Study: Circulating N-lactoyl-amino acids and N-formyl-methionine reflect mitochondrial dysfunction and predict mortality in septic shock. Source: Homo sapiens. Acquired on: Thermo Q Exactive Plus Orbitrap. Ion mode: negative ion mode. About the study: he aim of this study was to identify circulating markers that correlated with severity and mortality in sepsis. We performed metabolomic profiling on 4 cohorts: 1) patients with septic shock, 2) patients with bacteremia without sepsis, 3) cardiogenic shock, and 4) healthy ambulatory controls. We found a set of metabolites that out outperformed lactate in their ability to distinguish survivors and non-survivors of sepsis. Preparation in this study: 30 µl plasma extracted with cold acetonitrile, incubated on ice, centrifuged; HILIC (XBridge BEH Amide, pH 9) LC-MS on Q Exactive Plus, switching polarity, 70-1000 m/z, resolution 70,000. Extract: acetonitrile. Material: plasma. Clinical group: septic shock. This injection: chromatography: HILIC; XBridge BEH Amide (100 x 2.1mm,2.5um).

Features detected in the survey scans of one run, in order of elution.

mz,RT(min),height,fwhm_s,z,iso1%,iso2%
286.925,3.24,2.1e5,9,-,-,-
174.978,3.24,1.9e5,9,-,-,-
129.026,3.24,1.4e5,10,-,-,-
137.892,3.24,1.3e5,17,-,-,-
129.036,3.24,8.0e4,8,-,-,-
113.049,3.26,1.7e6,10,-,-,-
170.997,3.26,9.1e5,10,-,-,-
144.045,3.26,7.9e5,13,-,-,-
179.048,3.26,7.7e5,10,-,-,-
77.040,3.26,3.8e5,10,-,-,-
148.040,3.26,3.0e5,30,-,-,-
329.161,3.26,3.0e5,13,-,-,-
132.045,3.26,2.1e5,8,-,-,-
236.093,3.26,1.3e5,8,-,-,-
122.976,3.26,1.3e5,7,-,-,-
568.128,3.26,9.7e4,6,-,-,-
211.061,3.28,1.7e6,13,1,11,-
112.988,3.28,1.4e6,17,1,7,-
159.030,3.28,5.9e5,15,-,-,-
245.139,3.28,5.3e5,13,-,-,-
98.967,3.28,4.4e5,12,-,-,-
140.047,3.28,2.1e5,13,-,-,-
132.900,3.28,1.9e5,16,-,-,-
228.982,3.28,1.5e5,13,-,-,-
182.082,3.28,1.4e5,7,-,-,-
215.014,3.28,1.2e5,12,-,-,-
305.127,3.28,1.2e5,9,-,-,-
291.075,3.28,1.1e5,7,-,-,-
390.120,3.28,9.9e4,7,-,-,-
127.004,3.28,9.0e4,8,-,-,-
145.014,3.30,1.1e6,9,-,-,-
136.892,3.30,9.3e5,16,-,-,-
360.109,3.30,7.6e5,27,-,-,-
98.025,3.30,5.5e5,16,-,-,-
263.064,3.30,4.3e5,9,-,-,-
624.159,3.30,3.0e5,8,1,47,-
216.124,3.30,2.2e5,16,-,-,-
358.162,3.30,2.2e5,9,-,-,-
352.104,3.30,2.1e5,14,-,-,-
215.092,3.30,1.8e5,10,-,-,-
110.036,3.30,1.8e5,16,-,-,-
391.096,3.30,1.3e5,6,-,-,-
200.093,3.30,1.3e5,9,-,-,-
335.075,3.30,8.2e4,8,-,-,-
147.030,3.32,1.5e6,17,-,-,-
279.099,3.32,1.4e6,9,1,14,-
103.004,3.32,1.2e6,14,-,-,-
96.970,3.32,1.1e6,13,-,-,-
101.025,3.32,9.4e5,22,-,-,-
360.146,3.32,3.7e5,7,-,-,-
268.801,3.32,3.6e5,9,-,-,-
213.017,3.32,3.2e5,14,-,-,-
225.065,3.32,3.1e5,8,-,-,-
206.082,3.32,2.4e5,9,-,-,-
236.033,3.32,1.9e5,7,-,-,-
245.007,3.32,1.9e5,16,-,-,-
142.015,3.32,1.6e5,10,-,-,-
265.061,3.32,1.6e5,8,-,-,-
240.028,3.32,1.5e5,9,-,-,-
138.986,3.32,1.3e5,12,-,-,-
271.083,3.32,1.3e5,13,-,-,-
176.762,3.32,1.2e5,9,-,-,-
262.620,3.32,1.2e5,17,-,-,-
347.135,3.32,1.2e5,16,-,-,-
202.108,3.32,1.1e5,14,-,-,-
194.027,3.32,8.6e4,26,-,-,-
336.101,3.34,1.6e6,8,1,16,33
160.842,3.34,7.8e5,20,-,-,-
96.922,3.34,7.4e5,25,-,-,-
270.044,3.34,7.3e5,9,-,-,-
162.839,3.34,6.9e5,16,-,-,-
341.124,3.34,6.8e5,9,1,15,-
234.036,3.34,6.7e5,7,-,-,-
83.014,3.34,6.6e5,15,-,-,-
150.887,3.34,5.8e5,12,-,-,-
152.884,3.34,5.5e5,12,-,-,-
279.111,3.34,4.8e5,9,-,-,-
108.902,3.34,4.5e5,15,-,-,-
229.039,3.34,3.3e5,8,-,-,-
210.842,3.34,3.2e5,9,-,-,-
110.899,3.34,2.8e5,14,-,-,-
347.055,3.34,2.6e5,8,-,-,-
270.798,3.34,2.3e5,9,-,-,-
389.182,3.34,2.2e5,14,-,-,-
154.881,3.34,2.2e5,12,-,-,-
243.009,3.34,2.1e5,12,-,-,-
92.051,3.34,2.1e5,6,-,-,-
255.149,3.34,2.1e5,7,-,-,-
208.845,3.34,2.1e5,10,-,-,-
268.065,3.34,2.0e5,16,-,-,-
214.013,3.34,2.0e5,12,-,-,-
192.070,3.34,1.8e5,12,-,-,-
173.020,3.34,1.8e5,10,-,-,-
227.012,3.34,1.7e5,9,-,-,-
126.905,3.34,1.7e5,12,-,-,-
168.067,3.34,1.6e5,10,-,-,-
284.775,3.34,1.5e5,10,-,-,-
173.057,3.34,1.5e5,10,-,-,-
365.137,3.34,1.4e5,7,-,-,-
299.071,3.34,1.1e5,7,-,-,-
478.085,3.34,1.1e5,13,-,-,-
187.061,3.34,1.0e5,17,-,-,-
410.059,3.36,1.7e6,14,1,19,37
291.112,3.36,1.5e6,10,1,15,34
248.096,3.36,1.5e6,13,1,14,9
159.103,3.36,1.2e6,14,1,8,-
259.022,3.36,1.2e6,12,-,-,-
258.992,3.36,1.1e6,14,1,10,-
164.058,3.36,1.0e6,8,-,-,-
196.986,3.36,9.7e5,12,-,-,-
163.040,3.36,8.2e5,9,-,-,-
162.023,3.36,7.7e5,10,-,-,-
241.012,3.36,6.2e5,9,-,-,-
317.161,3.36,5.8e5,9,-,-,-
188.093,3.36,5.2e5,13,-,-,-
90.028,3.36,4.3e5,10,-,-,-
149.072,3.36,4.1e5,7,-,-,-
307.119,3.36,3.7e5,14,-,-,-
198.983,3.36,3.6e5,13,-,-,-
261.087,3.36,3.4e5,5,-,-,-
327.109,3.36,3.4e5,9,-,-,-
293.997,3.36,2.8e5,14,-,-,-
262.011,3.36,2.7e5,13,-,-,-
191.058,3.36,2.6e5,8,-,-,-
184.008,3.36,2.5e5,9,-,-,-
180.067,3.36,2.4e5,10,-,-,-
208.062,3.36,2.3e5,16,-,-,-
266.804,3.36,2.2e5,12,-,-,-
230.013,3.36,2.0e5,8,-,-,-
246.016,3.36,1.9e5,13,-,-,-
337.041,3.36,1.9e5,12,-,-,-
303.110,3.36,1.7e5,10,-,-,-
365.047,3.36,1.7e5,7,-,-,-
580.180,3.36,1.6e5,12,-,-,-
199.002,3.36,1.5e5,12,-,-,-
202.032,3.36,1.5e5,6,-,-,-
353.138,3.36,1.4e5,12,-,-,-
339.109,3.36,1.4e5,8,-,-,-
307.068,3.36,1.4e5,7,-,-,-
349.151,3.36,1.3e5,20,-,-,-
247.038,3.36,1.3e5,13,-,-,-
228.034,3.36,1.2e5,12,-,-,-
374.082,3.38,1.3e6,18,1,17,-
329.070,3.38,1.3e6,9,1,16,11
135.045,3.38,1.2e6,9,-,-,-
158.082,3.38,7.9e5,34,-,-,-
311.078,3.38,7.3e5,13,1,19,-
242.997,3.38,6.2e5,13,-,-,-
119.050,3.38,6.2e5,9,-,-,-
172.098,3.38,5.7e5,19,-,-,-
137.024,3.38,5.4e5,8,-,-,-
238.109,3.38,5.0e5,15,-,-,-
194.015,3.38,4.4e5,17,-,-,-
261.019,3.38,4.3e5,10,-,-,-
249.088,3.38,4.0e5,12,-,-,-
308.078,3.38,3.9e5,16,-,-,-
385.151,3.38,3.7e5,23,-,-,-
387.167,3.38,3.6e5,19,-,-,-
381.064,3.38,3.4e5,10,-,-,-
220.062,3.38,3.2e5,12,-,-,-
200.035,3.38,3.1e5,8,-,-,-
179.038,3.38,2.9e5,39,-,-,-
357.102,3.38,2.9e5,8,-,-,-
84.951,3.38,2.9e5,5,-,-,-
377.218,3.38,2.8e5,23,-,-,-
134.037,3.38,2.8e5,9,-,-,-
256.133,3.38,2.7e5,13,-,-,-
207.051,3.38,2.7e5,14,-,-,-
167.002,3.38,2.5e5,18,-,-,-
220.971,3.38,2.4e5,21,-,-,-
383.135,3.38,2.3e5,16,-,-,-
809.808,3.38,2.3e5,10,-,-,-
490.166,3.38,2.3e5,14,-,-,-
94.030,3.38,2.2e5,14,-,-,-
133.014,3.38,2.0e5,20,-,-,-
178.975,3.38,1.9e5,16,-,-,-
363.076,3.38,1.8e5,14,-,-,-
274.085,3.38,1.8e5,10,-,-,-
249.034,3.38,1.8e5,6,-,-,-
411.203,3.38,1.7e5,17,-,-,-
187.025,3.38,1.5e5,10,-,-,-
160.040,3.38,1.3e5,18,-,-,-
222.968,3.38,1.1e5,10,-,-,-
326.760,3.38,1.1e5,5,-,-,-
165.041,3.38,9.5e4,8,-,-,-
178.992,3.38,9.1e4,10,-,-,-
346.093,3.39,1.3e6,8,1,13,30
310.116,3.39,9.8e5,8,-,-,-
386.065,3.39,7.2e5,15,1,21,28
454.188,3.39,5.4e5,8,1,31,-
737.787,3.39,4.6e5,8,-,-,-
367.055,3.39,3.6e5,7,-,-,-
162.843,3.39,3.4e5,19,-,-,-
273.008,3.39,2.9e5,10,-,-,-
282.052,3.39,2.7e5,7,-,-,-
548.190,3.39,1.8e5,8,-,-,-
315.042,3.39,1.8e5,18,-,-,-
739.785,3.39,1.7e5,6,-,-,-
283.987,3.39,1.6e5,6,-,-,-
692.188,3.39,1.4e5,20,-,-,-
